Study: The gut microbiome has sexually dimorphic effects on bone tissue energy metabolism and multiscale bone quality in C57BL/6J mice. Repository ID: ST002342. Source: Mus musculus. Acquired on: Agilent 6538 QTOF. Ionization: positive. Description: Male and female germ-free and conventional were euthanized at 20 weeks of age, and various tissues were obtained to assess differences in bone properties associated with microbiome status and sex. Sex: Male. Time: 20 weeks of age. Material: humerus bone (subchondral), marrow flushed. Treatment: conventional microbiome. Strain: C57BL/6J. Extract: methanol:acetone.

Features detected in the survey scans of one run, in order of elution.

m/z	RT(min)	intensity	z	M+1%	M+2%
625.506	5.72	3.6e3	-	-	-
256.818	5.72	3.4e3	-	-	-
651.526	5.75	4.6e3	-	-	-
933.531	5.77	7.1e3	1	45	-
907.519	5.77	4.8e3	-	-	-
124.357	5.77	3.0e3	-	-	-
597.702	5.79	6.0e3	-	-	-
124.183	5.79	6.0e3	-	-	-
884.556	5.79	5.1e3	-	-	-
925.510	5.79	3.5e3	-	-	-
883.521	5.79	3.3e3	-	-	-
935.548	5.79	3.1e3	-	-	-
460.262	5.81	7.6e3	-	-	-
943.470	5.81	3.8e3	-	-	-
599.497	5.81	3.3e3	-	-	-
502.253	5.84	7.5e3	2	50	-
137.962	5.84	5.5e3	-	-	-
885.542	5.84	5.0e3	-	-	-
965.539	5.84	4.7e3	-	-	-
192.097	5.84	4.4e3	-	-	-
945.471	5.84	2.9e3	-	-	-
471.122	5.86	8.3e3	-	-	-
588.023	5.86	7.6e3	3	83	-
491.786	5.86	5.7e3	-	-	-
603.523	5.86	4.4e3	-	-	-
493.105	5.86	4.3e3	-	-	-
124.299	5.86	3.8e3	-	-	-
881.505	5.86	3.2e3	-	-	-
900.539	5.88	8.1e3	-	-	-
870.543	5.88	4.3e3	-	-	-
131.927	5.91	8.3e3	-	-	-
124.202	5.91	5.3e3	-	-	-
124.241	5.91	4.2e3	-	-	-
101.962	5.93	5.0e3	-	-	-
909.534	6.27	5.8e3	-	-	-
627.526	6.27	5.3e3	-	-	-
546.279	6.29	6.9e3	-	-	-
535.811	6.29	6.9e3	-	-	-
641.728	6.29	6.1e3	-	-	-
113.935	6.31	4.4e3	-	-	-
899.556	6.31	4.0e3	-	-	-
875.553	6.34	5.9e3	1	66	-
851.554	6.34	5.5e3	-	-	-
450.282	6.34	4.1e3	-	-	-
570.272	6.34	3.2e3	-	-	-
426.279	6.36	4.6e3	-	-	-
108.077	6.38	7.2e3	-	-	-
526.306	6.38	5.3e3	-	-	-
167.152	6.38	3.7e3	-	-	-
131.959	6.38	3.2e3	-	-	-
825.541	6.40	2.6e3	-	-	-
443.261	6.43	3.5e3	-	-	-
123.154	6.43	2.5e3	-	-	-
120.907	6.45	8.0e3	-	-	-
137.962	6.45	7.0e3	-	-	-
113.939	6.45	4.8e3	-	-	-
122.903	6.45	4.2e3	-	-	-
656.070	6.45	4.2e3	-	-	-
408.292	6.45	3.7e3	-	-	-
885.529	6.47	2.1e3	-	-	-
150.123	6.50	5.9e3	-	-	-
568.289	6.50	5.0e3	-	-	-
217.103	6.50	4.3e3	-	-	-
121.086	6.50	3.0e3	-	-	-
557.825	6.52	5.6e3	-	-	-
134.093	6.52	4.0e3	-	-	-
127.028	6.52	3.9e3	-	-	-
162.123	6.54	3.6e3	-	-	-
398.839	6.59	7.6e3	-	-	-
425.296	6.59	5.9e3	-	-	-
418.324	6.59	5.1e3	-	-	-
905.567	6.59	3.5e3	-	-	-
385.328	6.61	7.4e3	-	-	-
760.630	6.63	8.7e3	-	-	-
101.962	6.68	7.5e3	-	-	-
357.294	6.68	6.2e3	-	-	-
729.579	6.68	4.6e3	-	-	-
400.758	6.70	8.3e3	-	-	-
381.243	6.70	7.8e3	-	-	-
399.756	6.70	7.6e3	-	-	-
167.152	6.70	3.3e3	-	-	-
130.155	6.70	2.8e3	-	-	-
579.838	6.72	6.4e3	-	-	-
286.117	6.72	6.3e3	-	-	-
363.268	6.72	5.4e3	-	-	-
242.126	6.72	4.9e3	-	-	-
803.487	6.72	4.1e3	-	-	-
590.302	6.72	3.9e3	-	-	-
192.054	6.72	3.9e3	-	-	-
124.994	6.72	3.1e3	-	-	-
183.052	6.75	7.5e3	-	-	-
148.110	6.75	4.1e3	-	-	-
324.072	6.75	3.5e3	-	-	-
212.140	6.75	3.1e3	-	-	-
719.563	6.77	5.9e3	-	-	-
110.005	6.77	4.3e3	-	-	-
124.191	6.77	2.3e3	-	-	-
124.202	6.77	2.2e3	-	-	-
298.076	6.79	5.6e3	-	-	-
232.106	6.79	5.2e3	-	-	-
